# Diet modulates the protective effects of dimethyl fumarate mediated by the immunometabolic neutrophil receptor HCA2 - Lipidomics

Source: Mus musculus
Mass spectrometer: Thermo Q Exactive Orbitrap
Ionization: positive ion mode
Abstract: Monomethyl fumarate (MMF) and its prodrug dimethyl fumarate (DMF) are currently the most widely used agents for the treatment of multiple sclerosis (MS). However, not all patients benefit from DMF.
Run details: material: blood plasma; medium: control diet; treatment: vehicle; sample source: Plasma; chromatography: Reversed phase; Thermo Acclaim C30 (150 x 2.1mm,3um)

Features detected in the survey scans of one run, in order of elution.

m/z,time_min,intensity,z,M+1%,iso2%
2044.465,10.83,1.8e6,1,97,-
2451.767,10.88,9.1e6,2,148,-
2046.972,10.88,6.2e6,2,245,-
2035.467,10.88,5.6e6,2,164,-
2465.769,10.88,4.3e6,1,92,40
815.614,10.88,3.6e6,-,-,-
2027.987,10.88,2.8e6,-,-,-
2039.488,10.88,1.9e6,-,-,-
1660.152,10.88,1.5e6,-,-,-
2463.758,10.88,1.1e6,-,-,-
2082.475,10.94,4.2e6,-,-,-
1677.172,10.94,3.9e6,-,-,-
2060.978,10.94,3.8e6,-,-,-
2466.276,10.94,3.4e6,-,-,-
2061.488,10.94,3.1e6,1,68,-
1630.177,10.94,2.7e6,2,130,-
900.567,10.99,9.1e6,-,-,-
858.599,10.99,7.5e6,-,-,-
848.616,10.99,5.2e6,-,-,-
796.618,10.99,4.8e6,1,48,-
718.537,10.99,3.5e6,-,-,-
1618.674,10.99,3.5e6,-,-,-
1225.376,10.99,2.2e6,2,196,-
1607.180,11.04,9.8e6,2,99,-
2406.277,11.04,8.6e6,-,-,-
599.503,11.04,6.6e6,1,48,-
1998.977,11.04,5.5e6,2,161,-
629.550,11.04,5.1e6,-,-,-
748.587,11.04,4.0e6,-,-,-
786.504,11.09,1.3e7,1,58,-
2394.278,11.09,1.2e7,-,-,-
786.482,11.09,7.8e6,-,-,-
1190.391,11.09,7.1e6,2,140,-
617.514,11.09,5.4e6,1,48,-
2367.272,11.09,1.3e6,-,-,-
2358.285,11.15,1.1e7,2,346,-
2383.780,11.15,8.9e6,-,-,-
787.702,11.15,8.3e6,-,-,-
1964.994,11.15,8.0e6,2,264,-
2763.073,11.15,6.8e6,-,-,-
1571.980,11.15,6.0e6,1,97,-
1572.408,11.15,5.6e6,1,112,-
2762.578,11.15,5.4e6,1,133,-
2773.070,11.15,4.6e6,1,240,-
393.043,11.15,2.8e6,2,46,-
393.293,11.15,2.5e6,-,-,-
2390.749,11.15,1.7e6,-,-,-
1984.467,11.15,1.6e6,-,-,-
1986.970,11.21,8.9e6,2,243,-
1583.184,11.21,8.6e6,2,189,-
1975.978,11.21,8.4e6,2,223,-
2773.567,11.21,7.3e6,1,108,62
2368.776,11.21,5.4e6,2,246,-
2378.773,11.21,3.5e6,-,-,-
264.527,11.21,2.2e6,-,-,-
786.032,11.21,2.1e6,3,129,-
264.583,11.21,1.6e6,-,-,-
1604.198,11.25,3.3e6,1,108,-
1600.659,11.25,2.5e6,-,-,-
1979.961,11.30,4.4e6,-,-,-
1586.154,11.30,4.1e6,2,99,-
798.089,11.30,3.3e6,-,-,-
2396.272,11.30,2.8e6,-,-,-
1629.672,11.30,2.4e6,-,-,-
2023.463,11.30,2.0e6,-,-,-
2020.965,11.30,1.9e6,2,178,-
1560.195,11.30,1.8e6,1,98,-
1203.891,11.30,1.7e6,-,-,-
1574.667,11.30,1.6e6,-,-,-
1201.381,11.35,1.2e7,2,143,-
1576.126,11.35,7.3e6,1,99,73
1629.172,11.35,3.8e6,-,-,-
790.532,11.35,3.5e6,1,36,-
809.085,11.35,3.2e6,-,-,-
637.554,11.35,2.8e6,-,-,-
1628.170,11.35,2.3e6,-,-,-
1235.377,11.35,2.2e6,2,148,-
1624.175,11.35,1.5e6,-,-,-
853.611,11.35,1.3e6,-,-,-
1637.165,11.35,1.3e6,-,-,-
753.613,11.35,1.0e6,-,-,-
1643.160,11.35,8.0e5,-,-,-
1662.162,11.40,3.9e6,1,121,47
605.551,11.40,3.7e6,1,44,-
1468.889,11.40,2.0e6,1,95,-
794.569,11.40,1.8e6,-,-,-
1569.167,11.40,1.8e6,1,82,-
840.587,11.40,1.5e6,-,-,-
882.603,11.40,1.5e6,-,-,-
1213.378,11.40,1.4e6,2,160,-
1645.166,11.40,1.3e6,-,-,-
1426.096,11.40,1.1e6,-,-,-
1188.880,11.40,1.0e6,-,-,-
1269.365,11.40,7.3e5,2,139,-
1490.871,11.40,6.9e5,-,-,-
1303.861,11.40,6.9e5,-,-,-
824.558,11.46,3.9e6,1,52,20
866.539,11.46,1.6e6,1,52,38
827.589,11.46,1.3e6,-,-,-
1640.123,11.46,1.0e6,-,-,-
845.651,11.46,1.0e6,-,-,-
749.506,11.46,8.9e5,-,-,-
831.638,11.46,8.8e5,-,-,-
611.542,11.46,7.8e5,-,-,-
832.549,11.46,7.6e5,-,-,-
832.582,11.52,1.0e7,1,52,-
870.598,11.52,3.8e6,1,49,-
944.558,11.52,2.8e6,1,44,-
1449.091,11.52,2.1e6,1,89,69
893.560,11.52,1.8e6,1,47,-
900.572,11.52,1.5e6,-,-,-
1012.545,11.52,1.3e6,1,50,-
639.497,11.52,1.2e6,-,-,-
771.643,11.52,9.1e5,-,-,-
641.514,11.52,7.6e5,-,-,-
1500.918,11.52,7.5e5,-,-,-
773.591,11.52,6.8e5,-,-,-
938.586,11.52,5.5e5,-,-,-
804.550,11.52,5.1e5,-,-,-
958.572,11.52,2.9e5,-,-,-
718.575,11.57,1.1e7,1,44,-
745.624,11.57,2.8e6,1,48,-
663.497,11.57,2.6e6,1,50,-
835.666,11.57,2.2e6,-,-,-
740.557,11.57,1.9e6,-,-,-
658.540,11.57,1.7e6,1,45,-
780.552,11.57,1.5e6,1,46,-
870.662,11.57,1.4e6,-,-,-
771.574,11.57,1.2e6,-,-,-
767.607,11.57,6.0e5,-,-,-
629.551,11.57,5.5e5,-,-,-
689.513,11.62,1.1e7,1,46,-
766.537,11.62,6.2e6,1,48,-
1475.106,11.62,3.9e6,1,100,56
844.619,11.62,3.8e6,1,45,-
1530.148,11.62,3.6e6,1,94,43
846.599,11.62,2.9e6,-,-,-
884.615,11.62,2.1e6,1,61,-
1575.116,11.62,2.0e6,-,-,-
1552.132,11.62,2.0e6,1,122,-
665.513,11.62,1.9e6,-,-,-
660.558,11.62,1.2e6,1,46,-
1442.875,11.62,1.1e6,1,83,-
758.606,11.62,9.2e5,1,45,-
856.581,11.62,8.4e5,-,-,-
1464.855,11.62,7.8e5,-,-,-
1459.903,11.62,3.9e5,-,-,-
796.584,11.67,8.4e6,1,51,-
684.557,11.67,6.3e6,1,45,12
846.637,11.67,3.8e6,1,57,-
1501.123,11.67,3.0e6,1,111,-
752.560,11.67,3.0e6,1,41,-
1578.145,11.67,2.5e6,1,102,92
667.530,11.67,2.4e6,-,-,-
926.587,11.67,2.4e6,1,59,-
1600.125,11.67,2.1e6,1,90,81
766.573,11.67,1.3e6,1,45,-
864.573,11.67,1.2e6,-,-,-
1504.131,11.67,7.2e5,-,-,-
822.093,11.67,6.5e5,-,-,-
888.650,11.67,4.3e5,-,-,-
994.574,11.67,3.6e5,-,-,-
744.590,11.72,1.1e7,1,45,-
1598.212,11.72,7.4e6,1,98,45
982.690,11.72,5.7e6,1,71,-
1620.193,11.72,5.6e6,1,85,94
1670.210,11.72,4.9e6,1,91,65
1556.165,11.72,4.3e6,1,99,63
812.698,11.72,4.3e6,1,56,17
842.603,11.72,4.1e6,1,54,-
1586.219,11.72,2.7e6,1,100,-
1644.194,11.72,2.0e6,1,111,-
1227.396,11.72,1.6e6,2,183,-
1252.406,11.72,1.4e6,2,115,-
1261.388,11.72,9.3e5,2,78,-
1239.397,11.72,8.9e5,2,122,-
655.566,11.72,8.4e5,-,-,-
1221.397,11.72,8.4e5,2,102,-
1688.180,11.72,8.0e5,1,88,70
874.574,11.72,7.7e5,-,-,-
775.530,11.72,7.0e5,-,-,-
802.578,11.72,6.8e5,-,-,-
1208.892,11.72,5.9e5,-,-,-
1677.178,11.72,5.5e5,-,-,-
811.102,11.72,4.1e5,-,-,-
980.909,11.72,3.2e5,-,-,-
1588.166,11.79,4.7e6,1,98,63
1240.402,11.79,3.5e6,2,130,-
850.572,11.79,3.2e6,1,64,23
798.542,11.79,2.5e6,1,46,-
1608.201,11.79,2.3e6,-,-,-
1714.196,11.79,1.8e6,1,101,56
1610.150,11.79,1.8e6,1,138,98
835.099,11.79,1.8e6,1,35,-
970.574,11.79,1.8e6,1,59,-
635.541,11.79,1.7e6,1,55,-
1632.230,11.79,1.6e6,1,80,81
1274.398,11.79,1.1e6,2,111,-
824.110,11.79,1.0e6,-,-,-
1614.161,11.79,9.5e5,-,-,-
